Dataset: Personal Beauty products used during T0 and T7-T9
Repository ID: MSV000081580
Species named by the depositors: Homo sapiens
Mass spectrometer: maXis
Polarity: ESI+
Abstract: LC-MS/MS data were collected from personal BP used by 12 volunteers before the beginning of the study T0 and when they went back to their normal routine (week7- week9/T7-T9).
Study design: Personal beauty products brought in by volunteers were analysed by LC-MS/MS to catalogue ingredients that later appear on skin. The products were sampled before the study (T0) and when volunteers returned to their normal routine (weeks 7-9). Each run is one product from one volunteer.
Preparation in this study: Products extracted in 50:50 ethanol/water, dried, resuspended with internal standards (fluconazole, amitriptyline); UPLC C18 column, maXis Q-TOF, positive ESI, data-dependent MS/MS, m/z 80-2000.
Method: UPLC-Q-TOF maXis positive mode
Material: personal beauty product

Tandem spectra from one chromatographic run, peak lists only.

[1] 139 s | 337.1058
114.090;42.8 153.098;52.9 200.037;32.2 218.866;44.3 229.031;27.9 279.021;27.1 281.184;40.0 301.172;50.7 335.014;34.3 337.109;100.0

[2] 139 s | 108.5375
87.002;40.7 96.014;30.4 97.514;26.2 98.512;100.0 100.571;6.1

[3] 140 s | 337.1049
81.071;70.4 107.066;56.8 181.042;48.3 183.172;49.1 252.083;60.2 256.846;53.4 286.853;51.7 313.171;71.2 335.196;44.9 337.108;100.0

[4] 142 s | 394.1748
103.076;90.5 133.088;60.4 149.113;55.2 161.054;56.1 221.140;48.3 249.071;47.4 297.185;100.0 298.202;56.9 312.018;52.6 314.212;47.4

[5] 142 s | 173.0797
108.042;27.8 128.019;39.5 131.045;40.7 146.091;46.9 149.944;21.6 169.083;37.0 173.077;100.0

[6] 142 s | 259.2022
121.095;14.0 155.970;14.7 156.136;100.0 158.023;24.9 175.114;31.9 181.125;17.5 227.017;14.7 241.008;17.5 241.894;14.4 259.201;68.1

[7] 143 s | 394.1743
89.062;23.3 103.074;35.3 133.089;24.1 289.038;21.1 297.186;59.0 313.097;23.3 314.153;19.9 314.220;100.0 330.181;21.4 347.174;21.4

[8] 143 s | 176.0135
101.044;30.4 106.989;25.0 116.976;58.7 117.093;31.5 125.001;29.9 133.073;26.1 136.074;22.8 152.998;28.3 158.001;100.0 176.012;75.0

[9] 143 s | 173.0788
110.032;10.9 129.982;15.5 140.044;23.6 143.984;12.3 149.946;20.0 155.106;31.8 156.960;20.5 167.945;18.2 171.059;28.6 173.077;100.0

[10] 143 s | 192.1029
167.953;17.7 167.974;18.2 168.988;17.3 170.970;4.5 175.144;25.9 192.102;100.0

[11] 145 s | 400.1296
213.157;12.0 233.202;13.9 242.872;11.7 265.967;13.9 313.991;18.5 319.173;100.0 320.182;12.3 334.188;10.1 351.711;21.5 359.155;12.3

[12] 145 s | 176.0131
105.033;61.1 106.992;48.1 116.977;47.3 125.003;48.9 125.027;58.8 134.993;57.3 158.004;100.0 158.959;50.4 159.965;94.7 176.016;74.0

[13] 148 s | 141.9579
81.942;94.4 97.063;54.7 97.102;100.0 106.966;92.5 120.024;67.9

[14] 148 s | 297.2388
139.072;37.3 163.147;30.4 167.112;39.1 237.239;40.4 257.075;41.6 257.252;31.1 257.308;32.9 278.221;33.5 295.243;31.7 297.242;100.0

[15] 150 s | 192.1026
116.002;16.2 117.088;11.5 139.979;12.9 140.982;19.3 150.954;10.6 152.936;15.4 154.966;15.1 165.090;11.2 175.150;22.1 192.104;100.0

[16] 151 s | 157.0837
78.011;10.1 95.971;9.3 101.078;13.4 105.021;11.3 106.994;8.4 115.996;7.6 132.988;9.7 147.059;15.2 157.084;100.0

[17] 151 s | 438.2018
89.058;25.2 103.076;100.0 133.084;31.2 157.084;41.5 259.017;23.9 341.222;55.1 342.220;24.4 358.243;82.5 358.289;31.2 391.158;26.1

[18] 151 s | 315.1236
87.041;31.3 149.063;100.0 166.049;31.9 186.920;40.4 232.929;23.5 242.021;26.5 246.920;24.1 272.990;34.3 276.189;27.1 279.234;34.9

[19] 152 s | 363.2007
211.133;48.2 220.106;78.3 232.076;55.4 250.095;49.4 252.104;100.0 285.041;56.6 319.159;68.7 320.895;48.2 324.069;50.6 339.384;69.9

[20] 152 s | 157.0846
104.913;19.7 120.988;21.6 125.001;22.4 138.045;20.1 139.965;19.7 139.986;12.7 157.084;100.0

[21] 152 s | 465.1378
273.128;21.9 283.261;18.8 289.127;27.7 302.249;21.6 339.076;17.5 345.190;36.0 361.181;23.3 364.005;18.5 407.100;19.2 465.138;100.0

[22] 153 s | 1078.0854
98.917;11.5 154.094;14.3 157.084;100.0 158.091;30.6 275.169;12.4 736.157;11.5 764.852;11.2 803.040;12.9 831.684;11.5 1017.661;11.5

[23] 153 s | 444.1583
306.189;8.1 317.060;7.9 356.238;8.9 363.200;100.0 363.241;13.2 364.204;21.4 404.177;7.0 426.355;7.0 442.159;9.7 442.322;7.4

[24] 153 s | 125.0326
81.012;100.0 106.986;43.4 107.953;59.0

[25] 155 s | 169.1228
89.062;50.9 93.068;91.5 107.081;57.6 110.103;51.9 133.108;48.1 141.051;49.1 151.015;53.8 151.114;61.3 152.114;54.7 169.124;100.0

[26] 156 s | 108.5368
87.005;78.6 89.015;100.0 90.955;91.4 98.011;75.7

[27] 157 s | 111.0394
87.002;68.4 99.012;100.0 100.031;36.1

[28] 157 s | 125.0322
84.960;74.4 105.068;70.7 105.938;74.4 106.032;50.0 107.959;90.2 125.031;100.0

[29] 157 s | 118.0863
118.087;100.0

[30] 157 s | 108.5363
77.999;31.2 87.415;6.9 89.507;21.9 98.492;25.1 98.510;100.0 98.709;11.3

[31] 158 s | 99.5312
87.500;86.1 88.024;100.0 99.530;96.9

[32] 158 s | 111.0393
87.005;64.3 88.024;66.7 99.012;75.0 99.135;13.1 100.035;100.0

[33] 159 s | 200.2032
95.112;24.1 121.104;42.8 133.117;16.1 139.077;46.4 159.968;100.0 166.978;14.3 176.164;8.9 185.155;50.9 198.020;46.4 200.200;42.8

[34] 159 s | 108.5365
89.511;49.3 96.007;100.0 97.517;50.0 97.943;4.3 98.511;82.1

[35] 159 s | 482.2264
103.074;20.4 133.086;18.2 147.101;17.1 266.165;11.5 311.212;10.3 369.713;12.8 385.242;33.8 386.246;13.0 402.271;100.0 403.273;30.5

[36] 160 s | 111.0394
79.019;38.5 87.003;55.6 88.024;100.0 96.010;45.9 97.029;48.9 99.011;68.2 100.029;46.7

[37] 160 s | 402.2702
121.089;40.6 133.083;33.1 147.100;31.6 148.107;36.8 200.020;56.4 205.016;29.3 275.150;31.6 345.203;33.8 367.241;33.8 385.252;100.0

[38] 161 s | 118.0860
116.961;26.8 118.087;100.0

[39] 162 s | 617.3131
133.097;44.3 135.101;23.3 159.986;23.3 503.298;50.2 520.330;100.0 521.331;26.0 527.300;22.4 535.683;31.5 552.679;26.9 561.680;29.2

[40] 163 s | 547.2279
157.087;30.9 221.148;30.4 297.927;28.6 447.778;28.6 450.246;65.0 451.252;100.0 452.252;35.4 467.292;29.1 501.719;45.9 527.491;28.2

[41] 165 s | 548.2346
252.856;8.1 450.231;9.9 450.736;21.7 451.252;100.0 452.254;14.9 453.265;14.2 459.311;8.0 492.073;8.6 502.709;8.1 526.983;15.1

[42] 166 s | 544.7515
133.089;50.0 147.099;39.4 221.144;34.6 277.098;29.1 365.706;28.0 429.270;42.5 446.293;67.7 447.302;38.2 450.241;32.7 451.249;100.0

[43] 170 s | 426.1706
211.121;53.7 231.033;56.6 326.701;51.5 329.694;40.4 334.934;39.0 337.693;57.4 340.183;100.0 340.212;47.1 349.218;41.2 400.890;41.2

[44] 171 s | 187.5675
116.957;35.1 146.110;25.7 148.989;32.4 160.048;58.8 163.119;31.8 165.116;41.2 167.053;34.4 169.135;39.2 175.039;66.9 176.059;100.0

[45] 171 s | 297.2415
89.058;32.4 116.032;40.8 161.058;100.0 167.055;34.1 176.024;36.3 177.057;37.4 227.078;57.5 257.250;33.5 276.804;35.7 297.239;37.4

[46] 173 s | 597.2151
196.131;25.6 341.180;29.7 361.185;23.6 477.262;39.8 479.284;28.1 494.789;24.8 502.255;24.0 528.131;23.2 576.079;27.2 597.211;100.0

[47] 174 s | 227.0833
103.058;20.2 116.032;22.8 121.064;76.2 138.042;19.9 158.048;21.8 167.054;85.3 176.059;100.0 177.021;20.2 177.061;19.2 213.047;23.8

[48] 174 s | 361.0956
163.075;72.5 177.025;42.9 178.021;39.6 187.056;45.0 213.042;63.8 223.026;89.9 241.038;100.0 242.029;45.6 245.046;43.6 276.116;44.3

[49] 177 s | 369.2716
158.926;51.8 196.136;100.0 196.875;63.1 199.121;57.9 210.117;87.7 247.123;45.6 249.118;46.5 264.963;54.4 291.144;57.0 329.177;56.2

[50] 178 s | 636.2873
166.093;15.6 425.489;7.8 489.949;7.8 538.294;9.5 538.798;11.6 539.305;100.0 540.310;17.3 557.832;8.5 567.778;8.7 589.254;7.7

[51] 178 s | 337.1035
124.078;36.1 180.104;21.5 195.041;24.6 201.979;23.6 216.911;25.1 283.004;23.0 296.981;22.0 308.213;36.6 319.279;31.9 337.104;100.0

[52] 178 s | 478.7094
370.731;20.9 373.207;24.2 379.248;20.1 379.749;16.7 381.205;25.4 381.727;100.0 382.228;15.4 384.202;67.3 432.181;19.5 432.679;15.8

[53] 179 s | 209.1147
111.025;26.9 125.985;26.2 175.088;43.5 177.086;40.0 188.080;51.7 191.110;40.0 209.112;100.0

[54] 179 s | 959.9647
135.122;53.9 156.037;53.0 532.925;42.6 556.054;49.6 589.237;52.2 746.929;47.8 767.459;49.6 767.608;43.5 876.009;48.7 959.965;100.0

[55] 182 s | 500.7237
133.089;29.4 392.746;26.4 395.224;26.2 401.266;20.5 403.741;95.0 404.238;34.7 404.739;28.7 406.219;100.0 406.719;55.4 454.179;41.4

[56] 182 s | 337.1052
133.087;19.9 144.075;18.8 151.098;21.6 155.112;23.4 171.142;20.6 177.113;21.3 200.082;22.0 208.883;20.2 249.061;22.7 337.104;100.0

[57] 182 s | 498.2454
133.085;46.2 144.078;52.6 188.107;97.1 392.748;79.0 401.258;100.0 401.755;50.3 403.206;60.3 403.739;86.6 404.238;99.4 443.183;58.5

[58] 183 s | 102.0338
79.019;51.2 88.024;100.0 88.065;11.4 88.119;21.1 97.029;98.4 100.035;61.0

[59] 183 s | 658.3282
89.062;43.4 149.028;48.7 155.097;44.7 177.121;54.0 558.331;44.7 560.310;100.0 577.872;44.7 578.383;48.0 579.385;42.8 634.101;46.0

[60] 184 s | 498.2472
133.086;36.7 137.014;38.4 200.121;39.0 221.137;33.3 317.032;34.5 392.749;35.6 401.256;36.2 403.734;100.0 404.748;35.6 451.695;34.5

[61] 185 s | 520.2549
144.077;15.6 177.113;20.0 221.140;14.1 419.238;15.3 423.274;56.5 423.780;18.3 424.275;16.4 425.753;100.0 426.250;23.0 473.708;26.7

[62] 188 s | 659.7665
133.089;31.4 193.064;37.2 504.977;29.8 560.307;32.5 560.810;100.0 561.310;30.9 578.220;30.9 580.339;41.4 582.305;31.4 631.635;48.2

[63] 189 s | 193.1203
133.018;14.2 133.089;17.4 133.971;29.6 141.969;20.2 165.029;18.6 174.081;18.6 186.909;23.3 191.025;13.8 193.121;100.0

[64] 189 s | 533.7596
133.085;100.0 199.130;44.6 354.102;48.8 445.277;86.8 445.785;99.2 447.768;52.1 448.267;57.0 466.935;49.6 476.972;58.7 495.725;47.1

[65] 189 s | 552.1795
115.960;32.3 247.927;35.4 456.257;28.7 458.230;31.8 461.730;29.2 467.300;28.7 470.784;36.8 501.214;100.0 501.705;45.8 552.183;49.3

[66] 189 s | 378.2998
89.056;60.0 163.078;48.2 168.110;69.1 199.144;50.9 232.076;100.0 235.097;51.8 267.051;48.2 332.240;46.4 374.026;50.0 378.300;88.2

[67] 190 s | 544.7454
133.091;30.8 437.298;32.0 445.291;32.0 447.761;100.0 448.262;39.2 450.242;52.8 450.743;34.4 467.290;39.6 467.786;35.2 498.206;59.2

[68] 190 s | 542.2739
266.172;36.2 287.179;30.8 445.290;58.9 445.793;31.7 447.764;100.0 450.275;57.1 450.779;44.2 462.265;38.4 507.522;34.4 511.997;37.1

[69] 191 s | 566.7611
133.087;21.9 166.089;18.2 458.790;16.4 467.303;48.6 467.804;40.0 469.778;78.3 470.280;25.1 472.256;100.0 472.762;22.2 520.219;21.1

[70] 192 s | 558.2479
102.068;46.4 221.142;70.2 347.993;45.0 467.297;93.4 467.802;54.3 468.302;41.1 469.781;100.0 470.280;44.4 472.254;57.6 509.218;41.1

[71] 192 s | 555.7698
157.077;23.7 166.093;25.3 265.157;28.2 365.136;24.5 458.783;27.0 467.301;27.4 467.816;43.2 469.778;100.0 470.298;24.1 474.496;24.1

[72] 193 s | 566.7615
133.084;38.7 155.097;46.9 467.300;43.2 467.806;34.5 469.777;39.5 470.279;29.3 470.776;32.0 472.260;100.0 518.241;21.6 520.718;28.3

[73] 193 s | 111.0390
88.007;68.8 97.030;84.4 99.013;100.0 100.033;85.9

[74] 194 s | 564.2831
133.089;86.4 232.130;46.9 395.479;46.3 462.114;49.0 467.302;99.3 467.797;49.7 469.773;100.0 482.135;46.3 509.225;50.3 517.745;53.8

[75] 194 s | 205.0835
103.054;10.4 156.070;17.1 162.974;13.8 163.955;13.5 181.010;10.4 183.022;13.2 183.980;12.0 187.127;4.9 189.150;14.0 205.083;100.0

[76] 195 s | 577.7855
133.082;62.7 177.110;74.6 205.019;52.2 221.137;100.0 223.030;51.5 481.298;51.5 489.307;86.6 491.800;64.9 540.255;51.5 556.190;50.7

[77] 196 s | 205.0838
76.074;12.8 130.007;9.8 130.079;7.4 178.122;8.2 186.999;7.0 188.009;8.6 205.082;100.0

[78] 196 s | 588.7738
133.088;56.5 177.113;33.9 489.313;74.4 489.817;37.9 491.789;47.2 492.294;61.8 492.796;58.2 494.272;100.0 539.755;34.9 542.233;34.5

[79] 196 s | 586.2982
133.087;66.2 144.076;49.7 489.311;100.0 489.815;77.9 491.794;50.3 492.793;66.2 498.693;53.1 503.824;48.3 539.747;77.2 541.241;48.3

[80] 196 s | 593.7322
133.089;50.8 494.266;77.3 494.775;70.0 511.328;100.0 511.833;44.2 513.807;31.5 514.306;60.0 542.231;42.7 545.235;29.2 546.244;39.2

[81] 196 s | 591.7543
210.112;31.8 492.795;37.2 494.274;100.0 494.765;64.8 503.319;36.8 511.329;46.9 513.811;34.7 514.300;43.1 542.756;34.3 544.239;33.5

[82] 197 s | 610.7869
133.087;29.0 177.112;21.9 511.323;42.0 511.830;16.1 513.807;30.7 514.314;31.5 516.284;100.0 516.780;44.5 561.768;20.6 564.239;32.8

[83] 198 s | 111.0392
88.022;65.4 96.012;90.1 99.014;100.0 100.031;87.6 102.032;83.9 108.112;17.3

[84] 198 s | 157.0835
102.976;18.1 116.998;16.2 117.067;5.3 128.058;19.3 139.025;15.5 157.086;100.0

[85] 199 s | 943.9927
184.210;33.3 309.220;51.2 343.978;26.8 574.831;26.8 595.412;31.0 643.210;30.3 661.167;26.2 682.338;32.2 708.392;30.3 944.001;100.0

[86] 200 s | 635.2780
133.085;52.2 220.097;38.7 306.209;55.5 507.280;42.6 538.796;100.0 546.834;38.1 567.717;40.6 586.266;41.3 595.437;44.5 627.370;43.9

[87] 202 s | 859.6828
109.114;3.2 184.170;100.0 185.171;17.4 287.234;63.1 288.237;12.5 322.767;3.1 573.458;52.7 574.460;16.2 575.468;4.3 575.522;3.1

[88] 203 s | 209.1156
81.026;8.6 133.060;9.3 144.125;9.7 149.058;9.3 151.078;10.9 168.952;9.7 177.089;75.1 194.098;14.3 195.105;10.0 209.116;100.0

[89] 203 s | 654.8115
133.089;46.6 555.350;36.5 557.829;100.0 558.332;48.3 560.154;20.9 560.302;94.3 560.812;33.9 568.874;24.6 577.364;50.3 631.580;21.2

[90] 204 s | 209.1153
121.062;16.1 122.069;15.0 133.064;24.0 134.070;19.1 158.048;21.3 177.089;31.3 187.119;15.3 193.047;16.1 193.119;15.5 209.116;100.0

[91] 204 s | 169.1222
80.058;60.0 83.085;55.5 93.070;100.0 107.082;50.0 108.091;65.5 109.102;50.0 111.080;59.1 133.103;66.4 150.010;66.4 151.093;64.6

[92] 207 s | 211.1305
105.058;47.4 149.062;44.0 167.109;56.1 167.796;60.4 170.085;50.9 175.136;43.1 186.119;56.1 191.974;44.0 195.124;55.2 211.130;100.0

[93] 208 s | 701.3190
601.865;29.5 602.359;50.6 602.859;22.8 604.328;100.0 604.836;57.8 605.333;29.8 621.385;29.5 622.386;28.1 650.323;29.5 652.292;27.3

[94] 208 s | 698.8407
177.114;27.5 179.028;25.9 179.126;25.9 280.081;23.8 345.047;23.5 599.386;25.9 601.869;47.9 604.337;100.0 604.835;48.5 650.313;23.1

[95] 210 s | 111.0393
79.017;68.9 87.004;100.0 88.024;61.3 96.009;56.3 99.012;64.7 99.085;9.2 99.121;18.5 105.015;56.3

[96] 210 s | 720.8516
133.088;49.0 177.111;72.6 621.403;52.9 622.390;78.4 624.374;62.1 624.428;43.8 626.347;63.4 626.848;100.0 674.793;46.4 675.823;79.1

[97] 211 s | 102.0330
79.017;65.8 88.023;100.0 88.055;4.3 97.028;33.7 100.033;36.4

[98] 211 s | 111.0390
87.004;50.3 88.024;100.0 97.030;39.5 99.013;73.5 100.009;70.1 107.938;8.8

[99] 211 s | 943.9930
320.884;28.6 498.733;26.9 566.998;28.6 681.004;37.1 686.285;34.3 706.678;34.3 838.199;32.0 847.966;33.7 900.128;30.9 943.993;100.0

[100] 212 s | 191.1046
137.136;12.9 140.954;13.1 149.939;9.7 149.973;8.6 151.056;9.9 158.083;10.3 162.006;8.1 163.055;11.7 181.037;10.9 191.106;100.0

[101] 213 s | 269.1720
133.110;14.9 163.144;8.2 182.164;12.7 189.112;11.0 191.105;12.3 193.174;12.9 227.134;11.5 230.088;8.4 241.039;13.6 269.174;100.0

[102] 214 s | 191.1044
95.052;5.1 95.085;4.7 125.969;7.6 129.982;3.2 133.925;7.3 135.918;1.5 149.052;12.0 163.071;8.9 167.976;7.4 191.105;100.0

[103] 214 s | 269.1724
93.070;42.3 101.098;48.8 105.066;43.1 173.049;43.1 219.072;55.3 229.215;47.1 233.232;59.3 237.015;41.5 253.074;67.5 269.172;100.0

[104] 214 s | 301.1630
121.065;53.0 140.042;45.2 198.186;100.0 209.041;48.7 209.116;47.8 222.140;56.5 267.067;46.9 283.154;43.5 284.153;64.4 299.150;53.9

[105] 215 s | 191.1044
115.069;9.1 119.067;6.7 136.034;15.8 136.115;11.2 161.998;10.7 191.105;100.0

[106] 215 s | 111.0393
83.930;38.1 87.006;48.2 88.022;58.3 97.030;42.5 99.015;100.0 107.025;25.2

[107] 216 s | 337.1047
103.028;20.8 106.071;19.4 109.075;19.7 140.989;15.6 157.042;20.8 220.998;15.2 224.937;22.1 314.153;23.5 319.152;20.8 337.102;100.0

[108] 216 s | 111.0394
87.005;72.5 90.008;35.7 96.008;5.1 97.028;33.2 99.014;100.0 106.036;37.3 108.017;16.3 109.038;29.6 111.040;28.1

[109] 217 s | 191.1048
116.972;32.8 137.054;29.9 137.128;28.7 164.100;33.3 175.147;36.8 188.075;7.5 191.108;100.0

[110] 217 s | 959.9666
269.172;55.4 346.944;51.8 437.926;58.1 459.022;42.0 570.008;58.9 701.414;62.5 736.400;57.2 833.399;42.0 958.013;55.4 959.969;100.0

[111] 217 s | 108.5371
86.007;74.2 96.010;100.0 97.933;97.0 99.018;48.5

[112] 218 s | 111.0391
87.002;100.0 88.023;43.8 97.027;62.8 99.014;68.6 109.042;83.8

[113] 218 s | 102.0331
79.018;100.0 83.052;32.4 84.960;45.5 88.022;46.2 88.070;24.8 88.084;25.5 92.024;15.2 97.032;82.8

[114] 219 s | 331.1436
93.070;36.8 99.083;41.0 149.059;100.0 199.169;42.4 255.064;35.4 271.157;36.1 285.192;38.2 303.145;32.6 313.203;31.2 315.226;40.3

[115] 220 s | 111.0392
87.001;26.1 96.009;27.8 99.014;100.0 99.852;11.7 102.033;27.8

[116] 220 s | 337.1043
137.131;34.5 139.023;30.1 161.051;23.8 197.001;28.6 227.128;28.6 291.158;24.8 318.190;23.8 319.283;29.1 321.059;22.8 337.103;100.0

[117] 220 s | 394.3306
125.030;4.9 216.174;5.9 273.135;5.0 292.227;5.0 293.232;4.8 300.273;18.3 328.651;5.3 333.099;5.0 339.072;4.8 394.331;100.0

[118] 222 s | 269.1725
101.100;10.9 111.117;9.7 153.098;8.4 156.134;7.6 184.142;10.7 189.974;6.5 193.119;10.3 241.079;7.6 263.038;6.2 269.173;100.0
